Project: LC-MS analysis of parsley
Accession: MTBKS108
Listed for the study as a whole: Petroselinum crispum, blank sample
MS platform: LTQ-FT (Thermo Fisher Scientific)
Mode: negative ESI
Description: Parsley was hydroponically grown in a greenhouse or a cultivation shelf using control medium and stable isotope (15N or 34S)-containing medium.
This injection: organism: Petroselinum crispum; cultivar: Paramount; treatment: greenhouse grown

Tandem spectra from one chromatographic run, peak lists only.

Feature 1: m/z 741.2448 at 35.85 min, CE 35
417.3007 5
418.0511 2
440.4400 4
441.2993 9
442.0221 14
454.9814 5
456.2291 5
471.7243 3
531.9919 2
543.6795 3
563.0883 3
579.9357 100
580.6986 3
591.0352 2
603.2750 26
604.2031 64
654.2546 3
697.6774 5
705.1800 3

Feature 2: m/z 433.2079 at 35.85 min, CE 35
142.9590 6
149.1216 4
151.0412 11
160.8376 20
165.1930 10
167.8553 8
178.8843 100
196.9258 9
225.0468 13
235.1498 6
253.1137 11
255.1471 6
270.1507 4
271.2671 11
272.0467 3
273.2829 3
283.2827 4
284.1647 4
284.9428 3
306.3553 3
311.2628 3
312.3205 2
314.8713 2
341.9933 3
369.4554 2
386.7013 13
387.3026 11
388.4022 6
389.3260 2
399.3861 4
403.0141 3
415.2455 7

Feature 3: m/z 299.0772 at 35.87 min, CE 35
92.9199 2
136.9649 100

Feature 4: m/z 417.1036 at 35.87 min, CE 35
123.0367 4
133.9674 4
135.1033 4
151.0237 21
151.9753 73
153.0113 42
153.9677 16
163.0194 16
164.0737 16
164.9412 5
175.0656 4
176.0181 5
177.0400 10
178.1068 6
179.0936 17
180.0672 11
181.1160 4
207.1927 7
208.0153 6
218.9545 4
220.0274 8
223.0338 4
224.0466 4
225.1010 4
241.0593 69
242.0939 100
243.1454 29
267.0425 5
268.0475 9
285.1068 23
286.0783 41
287.1460 20
374.1560 8
375.2936 3
400.1770 13
401.2442 8

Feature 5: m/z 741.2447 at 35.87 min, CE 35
324.1704 2
417.1569 6
418.3106 8
419.1104 5
440.9980 21
442.0349 14
444.1437 2
456.2529 2
527.7334 5
566.1608 11
579.2153 27
580.2261 100
603.2679 21
604.1974 38
608.0424 3
622.2215 3
652.5131 7
680.1146 3
687.3388 3
698.1599 7
723.4747 8
724.3514 6

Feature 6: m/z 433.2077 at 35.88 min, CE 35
137.0338 3
138.9742 8
143.0970 18
149.1027 6
151.1056 3
153.0720 7
161.0847 4
167.9286 3
178.0103 7
178.9659 100
191.1587 7
195.2265 3
196.8848 5
220.7997 3
224.9533 7
227.2281 5
234.8313 3
239.2782 4
245.1483 3
253.1855 11
269.2564 8
271.2512 3
293.2623 4
300.7768 7
306.1978 3
313.1909 11
342.9394 7
345.2357 6
360.0970 3
369.1935 9
373.3933 6
387.0440 30
389.2164 10
403.7372 3
415.1457 15
416.7289 5

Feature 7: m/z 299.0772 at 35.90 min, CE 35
136.9224 100

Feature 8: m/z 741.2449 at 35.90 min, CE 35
322.9871 3
417.4875 4
440.2443 4
441.1115 7
442.0242 4
579.2401 21
580.2622 100
602.9787 8
604.2303 50
657.5569 2
698.2133 8
724.5432 8

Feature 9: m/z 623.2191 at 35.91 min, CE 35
280.8766 9
289.0319 39
296.2746 8
299.0260 23
300.1611 22
301.3370 8
308.0759 6
313.1733 12
314.0269 6
314.8524 5
323.0053 8
331.1177 13
347.1969 5
348.1488 22
368.0466 7
441.2929 10
461.3068 42
462.3016 42
465.1157 16
470.1143 9
476.2731 17
485.4919 22
486.2353 100
487.2957 21
494.1592 9
495.3351 8
501.7574 6
510.2943 6
518.1824 13
525.5944 9
536.8509 16
561.4968 11
570.0919 6
580.1866 74
587.9185 12
606.4387 65

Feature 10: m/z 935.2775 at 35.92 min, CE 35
759.0927 100
803.0231 62

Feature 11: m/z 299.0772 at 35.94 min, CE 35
136.9662 100

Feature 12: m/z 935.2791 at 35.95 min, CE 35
479.3708 100
804.2376 66

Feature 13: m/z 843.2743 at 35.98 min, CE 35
299.1440 6
309.0390 4
323.1200 13
325.1268 4
381.4062 3
417.1202 11
425.2577 7
440.8583 8
448.9179 4
470.0522 5
479.2764 5
505.0779 19
513.2854 4
519.3792 7
520.2863 3
531.9526 4
533.2819 16
539.3412 3
543.2575 6
557.3041 10
579.7505 4
589.4277 6
628.4387 7
667.2963 3
671.8647 7
693.5461 6
709.4805 5
710.4162 8
753.4387 5
782.8837 10
797.0848 10
799.2855 20
805.8860 3
813.4387 5
824.2831 54
825.2289 100

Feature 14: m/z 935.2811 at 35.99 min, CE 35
741.4383 100
873.7217 65
917.6690 42

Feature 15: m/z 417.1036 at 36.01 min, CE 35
123.0843 2
132.9659 3
134.0177 2
150.9888 24
152.0278 54
153.0880 7
163.0235 24
175.0899 5
177.0218 9
179.0811 17
193.1025 3
205.1409 2
207.0324 12
219.1664 10
223.0540 6
225.1952 2
237.0927 2
241.0974 100
267.1014 12
285.1802 51
373.1826 7
399.2135 9

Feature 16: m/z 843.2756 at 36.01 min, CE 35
323.3055 7
324.2795 8
325.2306 3
355.7933 2
417.3000 9
465.2195 5
499.2206 4
505.1063 7
505.7231 3
514.3190 2
530.9826 4
532.4300 9
533.4371 7
543.2600 5
557.2355 5
578.1557 4
595.8554 5
609.2007 6
617.2941 11
663.2209 4
667.2768 15
681.4188 6
707.1862 2
711.5060 8
757.6869 2
763.6339 5
765.6854 3
771.3911 4
782.2949 4
791.5483 5
795.2473 4
799.4727 29
824.3233 100
825.3197 28

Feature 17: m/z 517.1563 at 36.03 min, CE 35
193.0134 4
281.0887 3
337.1680 5
355.2274 5
395.3517 3
413.1377 39
431.2162 8
451.0461 4
457.1819 3
471.2150 7
473.1381 45
475.1155 2
481.1861 7
487.1394 12
499.1210 100

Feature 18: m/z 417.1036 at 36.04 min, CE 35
123.0582 2
133.0460 2
151.0436 22
151.9740 48
153.0209 8
160.9371 2
162.9887 25
174.9796 5
176.9739 9
179.0709 18
205.0944 2
207.1798 7
219.0214 7
223.1117 4
241.0294 100
267.0977 9
285.1426 35
327.1670 3
373.1900 8
399.1730 10

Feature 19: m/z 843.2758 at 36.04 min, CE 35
325.0028 20
377.3951 10
405.4176 9
407.2820 21
410.6874 15
417.3991 44
424.8962 9
471.0776 13
481.3882 21
483.3677 17
487.0688 15
505.2290 12
517.1543 9
521.4113 9
557.3102 35
573.1304 12
597.4551 14
628.1187 10
639.1585 12
651.2068 9
667.5447 62
677.0645 9
677.9221 10
707.5160 14
709.3087 13
711.4239 17
755.9543 9
757.1785 11
761.0776 19
763.2237 10
772.2303 12
796.6530 12
799.3038 100
799.9451 13
824.5884 68
825.5374 77

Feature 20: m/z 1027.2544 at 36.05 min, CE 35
426.1377 50
818.6134 24
835.5260 100
983.5911 38

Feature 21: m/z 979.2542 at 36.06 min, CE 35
441.2105 59
471.2151 34
561.1660 18
625.0773 46
743.9543 21
772.8773 100
802.8867 49
847.1912 70
885.0646 51
961.4510 41

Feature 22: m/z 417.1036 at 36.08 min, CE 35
123.0328 2
132.9829 2
151.0273 17
151.9631 48
153.0402 7
163.0813 20
175.1336 5
177.0592 9
179.0739 17
187.0905 2
193.1085 2
207.0367 6
219.1406 6
223.1185 5
225.1706 3
241.0525 100
267.1631 9
285.1142 41
373.2237 5
399.1236 11

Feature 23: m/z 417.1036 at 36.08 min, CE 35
123.0631 3
133.0772 3
134.0314 2
151.0017 17
151.9698 52
153.0845 14
163.0069 20
164.1214 3
174.9145 4
177.0695 9
179.0043 15
180.0899 3
205.0902 2
207.0172 6
219.1368 6
223.0237 5
225.1735 3
241.0439 100
242.1547 20
267.0610 11
268.1426 2
285.1049 39
286.0856 10
373.2199 5
399.1399 8
400.2563 3

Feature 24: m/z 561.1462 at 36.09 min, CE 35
517.1922 100

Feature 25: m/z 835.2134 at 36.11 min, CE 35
359.1518 2
383.0752 2
409.4059 5
417.1445 100
418.1444 4
471.0255 8
491.3973 2
493.2465 15
507.2517 4
522.3329 4
535.0662 6
561.2730 4
571.2548 5
625.3462 33
629.5519 3
637.6393 5
639.3809 16
645.4617 3
658.8841 4
678.4802 7
703.4000 21
747.2507 5
749.4108 2
755.1487 4
774.7919 4
787.6152 2
790.2798 2
805.2999 3
816.9240 8
817.6551 7

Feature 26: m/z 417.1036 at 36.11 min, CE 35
123.0307 2
133.0336 2
151.0211 20
151.9727 44
152.9545 12
163.0131 19
164.1324 3
175.0205 4
176.9413 10
178.9785 19
193.0198 3
207.0498 8
219.0527 6
223.1031 5
225.1327 3
241.0789 100
242.1400 14
267.0315 11
268.0296 2
285.0877 40
286.1967 5
373.1971 5
399.1291 10

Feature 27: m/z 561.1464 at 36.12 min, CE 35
517.2319 100

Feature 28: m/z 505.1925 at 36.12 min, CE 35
156.9016 8
160.9041 12
167.0327 8
173.1094 11
175.0932 29
179.1156 4
190.9542 4
193.1146 13
201.1028 4
215.0494 7
235.0450 9
275.1892 3
276.9834 9
315.1157 14
337.0106 9
343.0591 9
355.3592 6
357.1541 5
369.1588 4
385.2166 16
387.3179 19
399.2362 77
415.1433 10
417.2743 12
425.2235 5
429.1226 42
443.2134 15
445.2127 95
458.2541 3
459.1337 8
461.2031 8
469.3301 23
473.1603 38
475.2407 5
485.2582 5
487.1715 100

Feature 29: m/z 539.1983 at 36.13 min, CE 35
215.0986 19
257.2051 4
287.0047 5
317.1180 17
341.2080 2
377.1201 100
493.3398 3

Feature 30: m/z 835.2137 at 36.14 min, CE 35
253.1566 6
323.1606 4
403.2288 4
410.7829 4
417.1233 100
425.3889 6
449.1399 5
454.9229 6
469.8108 6
471.1791 27
477.5287 3
523.2186 3
556.2680 4
571.4604 8
619.1801 6
625.3708 15
631.8983 15
639.3484 18
645.7612 6
650.3984 3
658.3871 4
672.3964 3
703.5595 29
709.4997 3
714.3635 4
730.0707 3
745.2711 5
747.5838 3
748.3836 5
749.0441 3
755.1799 3
759.3173 3
775.4538 6
803.5920 4
816.2134 9
817.2589 9

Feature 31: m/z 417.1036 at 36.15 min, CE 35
123.0204 2
132.9497 3
134.1777 2
151.0472 18
152.0173 46
153.0377 12
162.9957 21
164.1031 3
175.1147 4
177.0471 8
179.0442 17
193.1336 2
207.1582 6
219.0571 6
223.1023 5
225.1475 3
241.0595 100
242.1056 14
267.0453 9
285.0406 41
286.1958 5
373.1717 5
399.1275 10
400.2023 2

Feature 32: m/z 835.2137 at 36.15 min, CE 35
317.9407 10
361.1445 10
411.0832 16
417.1517 32
418.3110 62
427.2883 8
431.1333 21
441.0385 18
471.2029 27
472.1748 23
478.2925 18
483.4471 10
493.0961 31
493.8784 19
508.3247 8
510.2837 19
536.0408 13
554.1425 17
586.0706 12
614.1982 25
625.2750 100
626.1742 28
639.2518 7
640.3516 35
654.3752 28
670.0929 24
696.3466 11
697.8080 8
703.1833 84
714.9836 11
716.6097 22
749.2502 15
750.3719 43
751.0971 11
818.3228 33
819.1129 16

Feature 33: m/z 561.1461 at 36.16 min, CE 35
517.2067 100

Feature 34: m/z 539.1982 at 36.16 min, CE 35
215.0678 20
257.1995 4
287.0339 5
317.1346 15
341.2493 2
377.1655 100
493.2941 3

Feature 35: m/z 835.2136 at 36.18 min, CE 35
417.3275 100
419.1242 10
449.3819 12
455.2127 13
469.8160 19
470.9800 23
483.1065 14
510.0263 20
510.8196 14
533.4370 9
541.2158 8
581.9915 20
611.4506 17
625.2668 53
639.1559 24
651.1552 11
655.2088 29
658.3731 13
659.5904 7
668.8156 9
670.7343 7
697.1199 12
703.3864 43
719.4016 15
721.4576 7
741.3173 14
748.2392 6
749.2470 25
767.0814 9
784.1730 12
788.4799 22
790.2533 11
791.4945 56
804.3490 16
816.4619 24
817.5325 48

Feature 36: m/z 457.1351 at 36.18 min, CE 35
162.9500 100
233.0414 8
293.0832 16

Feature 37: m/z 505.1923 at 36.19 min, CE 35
149.0431 4
157.0138 10
160.9783 10
167.1629 13
173.1733 8
174.9649 24
191.0012 3
193.0605 6
207.1529 2
235.0322 6
241.2744 2
263.1401 4
277.0504 5
306.1312 4
315.3326 9
319.0770 3
328.9804 2
337.2188 13
343.0406 10
385.1970 16
387.3493 11
399.2065 64
401.2340 2
415.2342 24
417.0890 18
425.1867 16
427.2078 3
429.1805 39
443.2884 10
445.3165 92
459.1785 13
460.0564 3
469.4246 17
473.2287 38
487.1684 100

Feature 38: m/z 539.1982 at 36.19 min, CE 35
215.1099 18
257.1725 5
287.1276 3
317.1506 18
341.1876 3
363.2755 2
377.1358 100
493.2270 2

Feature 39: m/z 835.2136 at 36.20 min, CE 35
323.3075 27
356.2065 19
417.9067 51
420.1223 22
425.1904 11
476.2346 15
493.9762 19
502.0309 41
507.3268 16
509.9627 26
520.8321 23
534.2480 32
543.4902 37
592.3007 20
625.3345 100
626.0832 77
639.3829 63
640.6804 11
655.2414 29
656.2936 15
659.0221 25
671.0522 40
692.4267 17
703.1812 31
704.3547 20
716.5249 32
722.4460 31
723.2512 14
749.6624 22
750.2778 38
773.3835 13
774.2578 12
791.6015 24
814.1407 62
817.7272 38
818.6396 81

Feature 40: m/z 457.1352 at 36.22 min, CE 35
162.9298 100
233.0594 7
293.1099 14
